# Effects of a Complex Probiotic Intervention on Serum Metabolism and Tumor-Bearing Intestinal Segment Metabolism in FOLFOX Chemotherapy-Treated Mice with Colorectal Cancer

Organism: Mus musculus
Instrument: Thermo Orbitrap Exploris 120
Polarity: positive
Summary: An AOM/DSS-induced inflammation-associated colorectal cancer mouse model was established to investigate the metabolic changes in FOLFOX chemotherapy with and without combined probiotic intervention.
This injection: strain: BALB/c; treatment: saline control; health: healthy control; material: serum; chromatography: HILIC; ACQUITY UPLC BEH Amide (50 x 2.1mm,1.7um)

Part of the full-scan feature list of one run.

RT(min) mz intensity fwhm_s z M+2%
2.82 289.072 8.0e4 5 - -
2.82 316.082 7.1e4 3 - -
2.83 552.330 1.1e6 3 - -
2.83 274.570 8.1e5 3 2 -
2.83 111.016 7.7e5 6 - -
2.83 574.313 4.9e5 3 - -
2.83 184.538 4.8e5 3 - -
2.83 368.069 4.4e5 3 - -
2.83 232.049 3.7e5 3 - -
2.83 212.114 3.6e5 3 - -
2.83 286.107 2.0e5 3 - -
2.83 330.098 1.2e5 5 - -
2.83 161.128 1.2e5 12 - -
2.83 229.154 1.1e5 3 - -
2.83 307.043 1.1e5 10 - -
2.83 291.069 1.0e5 6 - -
2.83 88.087 1.0e5 15 - -
2.83 250.178 6.9e4 4 - -
2.83 518.173 6.7e4 7 - -
2.83 179.118 6.7e4 10 - -
2.84 549.803 1.6e6 3 - -
2.84 390.105 1.3e6 7 - -
2.84 278.076 1.3e6 3 - -
2.84 293.063 1.3e6 3 1 -
2.84 406.079 1.1e6 7 - -
2.84 259.115 1.0e6 3 - -
2.84 102.055 5.8e5 5 - -
2.84 359.124 5.8e5 7 - -
2.84 275.089 3.8e5 3 - -
2.84 294.050 3.7e5 4 - -
2.84 151.058 3.5e5 3 - -
2.84 117.102 3.3e5 7 - -
2.84 319.103 3.0e5 3 - -
2.84 103.087 2.7e5 5 - -
2.84 430.161 2.6e5 7 - -
2.84 203.043 2.2e5 4 - -
2.84 288.087 1.9e5 6 - -
2.84 87.026 1.7e5 5 - -
2.84 302.084 1.5e5 5 - -
2.84 302.065 1.3e5 6 - -
2.84 335.077 1.1e5 3 - -
2.84 279.047 1.0e5 7 - -
2.84 318.059 9.8e4 6 - -
2.84 304.061 9.4e4 7 - -
2.84 457.162 8.2e4 5 - -
2.84 325.017 7.5e4 6 - -
2.85 127.098 1.7e6 13 1 8
2.85 102.037 8.5e5 12 - -
2.85 148.043 6.9e5 3 - -
2.85 346.222 6.4e5 3 - -
2.85 348.134 4.4e5 4 - -
2.85 165.066 2.9e5 16 - -
2.85 264.061 2.1e5 6 - -
2.85 115.087 1.6e5 13 - -
2.85 243.074 1.6e5 3 - -
2.85 397.079 1.5e5 3 - -
2.85 116.082 1.4e5 9 - -
2.85 176.116 1.0e5 14 - -
2.85 180.102 9.1e4 9 - -
2.86 148.097 2.3e6 3 - -
2.86 221.092 1.5e6 5 1 -
2.86 239.100 1.1e6 3 - -
2.86 246.133 7.9e5 4 - -
2.86 256.094 6.5e5 5 1 -
2.86 255.074 4.5e5 3 - -
2.86 184.073 3.6e5 5 - -
2.86 110.071 2.7e5 15 - -
2.86 217.118 2.4e5 4 - -
2.86 234.087 2.3e5 12 - -
2.86 170.092 1.8e5 9 - -
2.86 249.085 1.7e5 5 - -
2.86 84.044 1.6e5 15 - -
2.86 198.124 1.1e5 17 - -
2.86 309.166 1.1e5 9 - -
2.86 265.058 1.1e5 11 - -
2.86 161.092 1.0e5 15 - -
2.87 156.077 8.6e5 6 - -
2.87 525.102 4.3e5 3 - -
2.87 144.982 3.4e5 10 - -
2.87 297.121 2.8e5 5 - -
2.87 650.116 2.6e5 3 - -
2.87 138.041 2.4e5 12 - -
2.87 237.087 2.2e5 5 - -
2.87 219.076 2.1e5 5 - -
2.87 242.078 1.9e5 3 - -
2.87 146.980 1.5e5 10 - -
2.87 188.082 1.4e5 18 - -
2.87 92.016 1.3e5 10 - -
2.87 166.052 1.3e5 9 - -
2.87 235.071 1.2e5 4 - -
2.87 265.093 1.2e5 9 - -
2.87 306.994 1.2e5 5 - -
2.87 1031.091 1.1e5 3 - -
2.87 1039.078 1.1e5 3 - -
2.87 497.343 9.2e4 3 - -
2.87 87.055 8.1e4 18 - -
2.88 773.077 2.9e6 5 1 32
2.88 876.109 2.9e6 3 1 30
2.88 523.048 2.3e6 5 1 16
2.88 108.011 1.9e6 3 - -
